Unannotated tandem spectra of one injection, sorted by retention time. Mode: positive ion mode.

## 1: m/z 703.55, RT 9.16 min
293.2079 17
309.2787 31
310.2818 29
321.2388 36
383.3144 9
447.3069 15
475.3405 13
587.4643 19
615.4938 12
703.5471 100

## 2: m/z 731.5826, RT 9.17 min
321.2394 18
411.3473 8
433.3304 2
449.3243 2
475.3391 12
559.4313 2
587.4592 3
615.4954 20
643.5280 6
731.5768 100

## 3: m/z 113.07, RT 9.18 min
113.0599 12
113.0713 62
113.0838 16
113.0905 73
113.1075 100

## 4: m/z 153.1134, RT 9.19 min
101.0111 2
109.0763 3
110.0715 13
111.0801 7
111.0919 20
112.0872 100
117.9597 2
135.1170 2
136.0868 28
153.1133 52

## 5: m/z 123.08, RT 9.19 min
100.4461 3
123.0795 100

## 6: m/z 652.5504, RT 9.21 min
109.1015 58
121.1012 31
123.1168 31
135.1168 33
211.2049 26
353.2676 67
355.2836 100
407.3141 49
409.3306 34
547.4689 46

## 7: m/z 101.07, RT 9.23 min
101.0349 63
101.0713 100
101.0793 24
101.1077 42

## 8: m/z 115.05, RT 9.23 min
113.0783 8
115.0503 100

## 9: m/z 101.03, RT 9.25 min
101.0348 62
101.0712 100
101.0792 22
101.1076 46

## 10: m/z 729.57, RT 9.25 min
319.2238 25
321.2393 39
409.3309 9
411.3462 2
445.2911 5
447.3055 17
473.3268 9
613.4796 6
641.5109 29
729.5627 100

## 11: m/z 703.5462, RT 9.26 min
109.1014 2
123.1169 2
181.0838 4
293.2086 6
321.2393 51
383.3152 14
447.3072 28
475.3415 2
615.4958 38
703.5474 100

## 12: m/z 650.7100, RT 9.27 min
258.2790 2
268.2991 5
282.3150 100
454.4969 4
492.5497 22
496.5442 21
510.5609 8
520.5812 39
522.5967 19
538.5899 22

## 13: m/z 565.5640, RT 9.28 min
281.2946 21
282.2787 100
299.3053 12
309.3267 23
310.3098 99
310.3464 2
327.3357 12

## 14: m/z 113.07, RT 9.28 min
107.1162 3
113.0713 100

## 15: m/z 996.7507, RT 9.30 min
147.1196 44
209.0481 48
229.0013 100
281.1046 46
293.1415 55
325.0775 70
339.0929 45
409.1713 39
433.2970 86
601.4846 90

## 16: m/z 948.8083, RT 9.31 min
213.0068 28
214.9854 28
229.0012 100
240.9834 19
247.0119 23
254.9627 17
281.1055 19
325.0763 22
601.4850 66
769.6727 69

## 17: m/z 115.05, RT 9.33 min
115.0503 33
115.0873 17
115.0947 100
115.1232 11

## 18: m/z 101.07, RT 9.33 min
101.0349 63
101.0713 100
101.0792 16
101.1077 42

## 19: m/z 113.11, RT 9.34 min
113.0598 13
113.0713 65
113.0839 12
113.0905 78
113.1075 100

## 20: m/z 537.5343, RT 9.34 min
281.2947 24
282.2787 100
299.3052 13

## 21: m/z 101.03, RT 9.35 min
101.0349 65
101.0713 100
101.0793 25
101.1078 39

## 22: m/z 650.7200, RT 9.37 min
268.3003 6
282.3151 100
296.3319 2
454.4978 6
492.5493 17
496.5447 27
510.5589 6
520.5815 43
522.5953 18
538.5920 25

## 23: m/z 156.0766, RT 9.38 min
110.0715 100
112.0868 3
113.1072 3
114.0663 12
115.1061 3
123.0780 2
139.0737 31
139.1227 2
156.0789 12

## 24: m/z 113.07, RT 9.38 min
113.0599 15
113.0712 60
113.0839 14
113.0904 75
113.1074 100

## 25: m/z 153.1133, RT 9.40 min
107.0857 2
110.0716 12
111.0799 6
111.0919 19
112.0871 100
117.9594 2
135.1167 2
136.0868 26
153.1133 52

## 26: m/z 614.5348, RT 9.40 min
109.1014 47
123.1168 26
137.1320 15
211.2052 30
225.2209 16
341.2676 41
355.2838 100
369.2996 80
383.3155 20
509.4560 59

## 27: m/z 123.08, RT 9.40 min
123.0679 14
123.0794 100
123.0917 72
123.1168 8

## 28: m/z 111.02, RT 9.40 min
110.0715 4
111.0559 1
111.0678 2
111.0919 100

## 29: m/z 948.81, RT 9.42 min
213.0054 24
214.9856 25
229.0012 100
247.0115 23
254.9614 20
254.9991 17
281.1049 18
325.0775 16
601.4854 59
769.6714 69

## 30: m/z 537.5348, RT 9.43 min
281.2946 23
282.2786 100
299.3051 12

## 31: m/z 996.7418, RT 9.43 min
147.1196 46
209.0482 42
229.0009 100
267.0899 31
293.1410 48
325.0767 67
339.0932 42
409.1702 38
433.2975 82
601.4850 85

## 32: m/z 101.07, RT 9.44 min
101.0349 67
101.0713 100
101.0793 22
101.1076 31

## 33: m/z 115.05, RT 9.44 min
115.0502 26
115.0948 100
115.1229 8

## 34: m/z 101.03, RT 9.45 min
100.9928 1
101.0349 62
101.0713 100
101.0793 22
101.1077 36

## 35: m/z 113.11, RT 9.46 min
113.0600 11
113.0712 67
113.0837 15
113.0904 82
113.1074 100

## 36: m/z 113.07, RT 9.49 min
111.0920 3
113.0712 100

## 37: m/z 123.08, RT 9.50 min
116.8506 2
123.0795 100

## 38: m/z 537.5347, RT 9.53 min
281.2948 24
282.2787 100
299.3051 13

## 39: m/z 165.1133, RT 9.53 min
107.0608 9
111.0919 15
122.0714 16
123.0668 12
123.0919 12
124.0871 52
125.0946 14
138.1027 8
148.0867 39
165.1135 100

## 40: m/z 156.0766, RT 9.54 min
110.0716 100
114.0663 12
114.0909 2
115.0505 3
138.1021 2
139.0737 24
139.1227 2
156.0804 16

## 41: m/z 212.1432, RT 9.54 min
120.0810 23
181.1008 19
212.1431 100

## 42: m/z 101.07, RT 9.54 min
101.0349 68
101.0713 100
101.0793 20
101.1077 30

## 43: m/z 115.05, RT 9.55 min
100.0320 9
115.0504 100

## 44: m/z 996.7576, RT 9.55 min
147.1198 60
209.0471 41
213.0070 35
229.0010 100
281.1054 52
293.1411 42
325.0764 72
409.1701 35
433.2978 56
601.4853 92

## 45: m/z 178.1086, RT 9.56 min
110.0717 35
111.0796 5
112.0872 5
120.0562 4
136.0868 66
137.0821 76
137.1069 4
151.0974 5
161.0818 17
178.1081 100

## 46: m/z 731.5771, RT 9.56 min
209.1145 5
293.2079 3
321.2395 44
411.3469 11
475.3376 26
503.3694 5
531.3972 4
587.4614 5
615.4943 16
731.5782 100

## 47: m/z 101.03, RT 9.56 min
101.0349 70
101.0713 100
101.0793 22
101.1077 34

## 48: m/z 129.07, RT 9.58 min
101.0708 4
111.0805 8
111.0922 9
112.0953 100
129.0660 2

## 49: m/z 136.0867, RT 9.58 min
107.0609 1
108.0556 1
109.0106 3
109.0763 28
119.0606 7
136.0868 100

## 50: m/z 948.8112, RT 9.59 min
213.0065 28
214.9852 32
229.0013 100
240.9829 17
247.0106 22
254.9627 18
267.0896 19
325.0764 24
601.4838 60
769.6733 69

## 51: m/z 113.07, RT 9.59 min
113.0598 14
113.0713 77
113.0838 16
113.0904 96
113.1075 100

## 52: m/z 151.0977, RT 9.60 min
107.0857 7
109.0648 2
109.0762 9
110.0715 49
111.0793 70
124.0870 15
133.1013 3
134.0709 11
151.0977 100

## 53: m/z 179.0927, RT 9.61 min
110.0716 4
120.0559 5
136.0867 4
137.0820 100
138.0661 3
138.1024 8
162.1026 6
179.0924 23

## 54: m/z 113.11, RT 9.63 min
113.0600 13
113.0713 54
113.0838 13
113.0904 90
113.1075 100

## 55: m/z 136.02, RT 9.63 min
109.0109 3
109.0763 19
119.0607 5
121.0888 1
136.0215 100

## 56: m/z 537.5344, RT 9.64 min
281.2947 22
282.2787 100
299.3053 13

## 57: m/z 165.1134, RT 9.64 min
107.0605 12
111.0921 11
122.0716 19
123.0663 11
123.0915 12
124.0870 51
125.0948 11
138.1023 9
148.0869 35
165.1135 100

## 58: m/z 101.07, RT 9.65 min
101.0349 64
101.0713 100
101.0793 24
101.1077 36

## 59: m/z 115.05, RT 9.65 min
115.0505 49
115.0753 19
115.0874 20
115.0947 100
115.1227 14

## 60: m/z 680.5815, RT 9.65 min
109.1013 45
121.1012 21
123.1169 28
239.2368 17
263.2360 16
381.2997 31
383.3153 100
407.3151 72
409.3301 19
575.5037 48

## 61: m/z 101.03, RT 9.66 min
101.0349 63
101.0713 100
101.0793 20
101.1077 35

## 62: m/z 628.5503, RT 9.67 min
109.1014 21
111.1170 7
123.1167 18
137.1325 9
211.2057 18
239.2367 18
327.2523 11
355.2836 100
383.3146 46
523.4714 31

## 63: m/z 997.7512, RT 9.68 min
147.1197 59
209.0474 55
229.0014 100
281.1044 44
293.1414 41
325.0775 53
433.2976 62
434.2990 52
601.4847 47
602.4861 77

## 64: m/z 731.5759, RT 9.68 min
181.0827 5
296.0496 3
321.2396 41
411.3425 5
447.3077 25
475.3366 11
490.8011 3
503.3686 3
643.5316 24
731.5785 100

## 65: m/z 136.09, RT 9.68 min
109.0109 2
109.0763 29
119.0605 6
121.0894 1
136.0868 100

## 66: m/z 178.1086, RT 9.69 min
109.0765 5
110.0717 46
111.0794 5
112.0869 4
120.0562 4
122.0717 4
136.0868 74
137.0821 88
161.0817 24
178.1085 100

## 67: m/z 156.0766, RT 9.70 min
110.0716 100
111.0922 3
114.0664 12
115.1068 2
123.0793 2
139.0743 17
139.1224 2

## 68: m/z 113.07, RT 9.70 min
106.0379 3
113.0712 100

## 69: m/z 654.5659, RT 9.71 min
109.1016 30
121.1014 22
123.1168 21
211.2059 11
239.2381 21
355.2842 100
381.3002 49
383.3124 19
409.3298 36
549.4877 25

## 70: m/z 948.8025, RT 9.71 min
213.0056 28
214.9852 30
229.0009 100
240.9833 19
247.0111 24
254.9630 21
281.1051 21
325.0771 18
601.4870 60
769.6710 82

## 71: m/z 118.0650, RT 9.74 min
100.1124 100
118.0658 24

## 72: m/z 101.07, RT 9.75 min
101.0350 61
101.0714 100
101.0793 20
101.1077 34

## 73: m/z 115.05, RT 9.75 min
104.5014 7
112.4683 8
115.0503 100

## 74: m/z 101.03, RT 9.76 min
101.0349 67
101.0713 100
101.0792 24
101.1078 37

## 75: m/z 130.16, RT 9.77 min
105.8619 2
112.9671 9
113.0991 4
113.1077 2
113.9638 38
130.1590 100

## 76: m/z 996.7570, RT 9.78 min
147.1200 45
209.0473 35
229.0012 100
281.1056 41
293.1422 37
325.0768 55
339.0923 34
409.1708 34
433.2985 63
601.4863 80

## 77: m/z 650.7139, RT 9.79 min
268.2996 6
282.3151 100
454.4991 5
478.5319 3
492.5502 26
496.5448 36
510.5620 10
520.5807 50
522.5955 22
538.5919 28

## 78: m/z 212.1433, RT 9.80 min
120.0809 19
170.1909 5
181.1007 31
212.1430 100

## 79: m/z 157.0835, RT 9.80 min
111.0745 4
111.0919 4
111.1171 3
115.9642 100
121.1012 3
133.9748 22
139.0753 3
139.1116 9
140.1186 2
157.0840 51

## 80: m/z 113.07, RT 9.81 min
113.0599 13
113.0713 78
113.0904 87
113.1074 100

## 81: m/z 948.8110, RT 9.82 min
213.0061 35
214.9855 35
229.0011 100
247.0114 22
254.9624 23
267.0899 19
281.1049 25
325.0768 26
601.4859 71
769.6735 89

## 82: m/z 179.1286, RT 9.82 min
110.0714 4
120.0558 5
121.0761 3
136.0869 3
137.0820 100
138.1023 9
162.1019 7
179.1288 18

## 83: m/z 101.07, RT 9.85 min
101.0348 60
101.0713 100
101.0792 22
101.1076 30

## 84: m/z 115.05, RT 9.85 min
115.0501 49
115.0754 14
115.0872 18
115.0946 100
115.1230 11

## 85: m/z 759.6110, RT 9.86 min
125.0962 6
171.0149 5
293.2083 5
455.3722 5
477.3523 28
503.3692 22
577.5160 8
599.4940 15
683.3722 5
759.6094 100

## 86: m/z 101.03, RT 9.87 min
101.0349 58
101.0713 100
101.0793 20
101.1077 34

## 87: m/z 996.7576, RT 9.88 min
147.1198 64
209.0476 41
229.0010 100
281.1053 34
293.1411 38
325.0761 65
339.0927 38
409.1702 40
433.2980 83
601.4859 82

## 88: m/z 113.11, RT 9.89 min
113.0598 12
113.0713 69
113.0837 15
113.0904 82
113.1074 100

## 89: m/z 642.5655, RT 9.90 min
109.1014 36
123.1170 22
225.2211 19
239.2360 19
341.2682 6
355.2840 17
369.2990 100
383.3144 69
397.3314 13
537.4874 47

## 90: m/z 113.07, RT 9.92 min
113.0599 11
113.0712 71
113.0838 18
113.0905 82
113.1075 100

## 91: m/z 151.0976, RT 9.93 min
105.0699 2
107.0857 8
109.0650 2
109.0763 7
110.0715 46
111.0793 69
124.0870 14
133.1013 2
134.0711 9
151.0977 100

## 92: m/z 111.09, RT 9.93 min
110.0714 3
111.0442 1
111.0554 1
111.0678 2
111.0919 100

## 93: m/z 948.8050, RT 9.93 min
213.0058 21
214.9855 28
229.0010 100
247.0117 21
254.9619 22
254.9984 24
281.1061 22
325.0762 26
601.4847 67
769.6722 76

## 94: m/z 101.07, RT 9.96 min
101.0349 70
101.0713 100
101.0792 28
101.1077 35

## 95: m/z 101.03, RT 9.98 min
101.0349 54
101.0713 100
101.0793 19
101.1076 26

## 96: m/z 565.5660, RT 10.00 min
281.2946 23
282.2787 100
299.3051 12
309.3258 22
310.3098 99
327.3364 11

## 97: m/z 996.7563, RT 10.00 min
147.1197 59
209.0484 48
214.9854 33
229.0014 100
281.1060 38
293.1406 35
325.0777 57
409.1717 43
433.2975 82
601.4869 86

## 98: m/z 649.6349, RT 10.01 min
172.9960 3
217.8750 3
281.2940 34
282.2786 100
299.3053 31
309.3262 34
310.3103 93
327.3363 25
552.5900 4
615.9891 3

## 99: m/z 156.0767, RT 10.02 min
110.0715 100
114.0663 13
139.0742 20
156.0807 16

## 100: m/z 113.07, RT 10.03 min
111.0917 3
113.0713 100

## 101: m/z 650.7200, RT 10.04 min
268.2986 8
282.2831 4
282.3151 100
311.3131 7
492.5502 33
496.5448 37
510.5591 14
520.5819 44
522.5964 20
538.5920 28

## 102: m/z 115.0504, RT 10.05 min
104.0343 7
115.0504 100

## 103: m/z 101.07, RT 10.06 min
101.0349 61
101.0713 100
101.0792 20
101.1076 28

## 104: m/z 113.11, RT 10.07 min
113.0598 15
113.0712 71
113.0838 15
113.0904 89
113.1075 100

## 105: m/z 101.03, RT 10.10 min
101.0349 60
101.0713 100
101.0792 22
101.1076 28

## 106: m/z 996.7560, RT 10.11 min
147.1199 49
209.0476 39
229.0013 100
281.1047 41
293.1409 39
325.0769 71
339.0902 33
409.1701 43
433.2974 58
601.4850 84

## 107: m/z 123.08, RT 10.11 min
106.0654 2
108.0562 2
123.0795 100

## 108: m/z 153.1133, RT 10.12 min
109.0762 3
110.0715 10
111.0669 2
111.0799 5
111.0918 18
112.0871 100
117.9596 3
135.1168 2
136.0868 29
153.1132 54

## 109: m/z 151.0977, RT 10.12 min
105.0701 3
107.0858 8
109.0646 2
109.0763 7
109.1014 2
110.0716 45
111.0794 64
124.0870 13
134.0713 10
151.0977 100

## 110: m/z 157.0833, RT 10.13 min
110.0713 3
111.0747 4
111.0811 3
111.1174 4
113.9638 3
114.1030 3
115.9642 100
133.9744 25
139.1117 12
157.0837 74

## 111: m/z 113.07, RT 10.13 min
113.0599 16
113.0713 79
113.0838 15
113.0904 92
113.1075 100

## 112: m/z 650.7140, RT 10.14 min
268.2992 7
282.3151 100
286.3102 3
310.3457 3
492.5496 33
496.5441 39
510.5614 10
520.5815 43
522.5972 20
538.5907 30

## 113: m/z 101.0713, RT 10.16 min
101.0349 59
101.0713 100
101.0793 22
101.1076 27

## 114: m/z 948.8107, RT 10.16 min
213.0058 31
214.9854 36
229.0012 100
247.0110 22
254.9620 26
281.1043 18
283.0836 16
325.0757 24
601.4858 67
769.6733 73

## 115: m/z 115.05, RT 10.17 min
115.0502 48
115.0759 21
115.0869 19
115.0949 100
115.1232 14

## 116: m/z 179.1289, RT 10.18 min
110.0716 3
120.0558 3
121.0763 4
136.0869 5
137.0820 100
138.1026 8
155.9746 4
162.1023 8
179.1288 18

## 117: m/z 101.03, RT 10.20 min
101.0349 64
101.0713 100
101.0792 20
101.1077 31

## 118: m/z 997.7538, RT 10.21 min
147.1195 50
209.0475 36
214.9857 36
229.0007 100
325.0768 47
409.1696 39
433.2987 61
434.2983 38
601.4831 48
602.4894 65

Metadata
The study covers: Homo sapiens, Felis catus
Instrument: qExactive
Study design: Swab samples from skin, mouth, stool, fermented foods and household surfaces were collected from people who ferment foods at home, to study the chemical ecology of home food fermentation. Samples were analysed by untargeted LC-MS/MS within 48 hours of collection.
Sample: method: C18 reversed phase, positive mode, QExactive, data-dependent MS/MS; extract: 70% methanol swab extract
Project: Fermentation Festival Samples GNPS
Tags: Fermentation
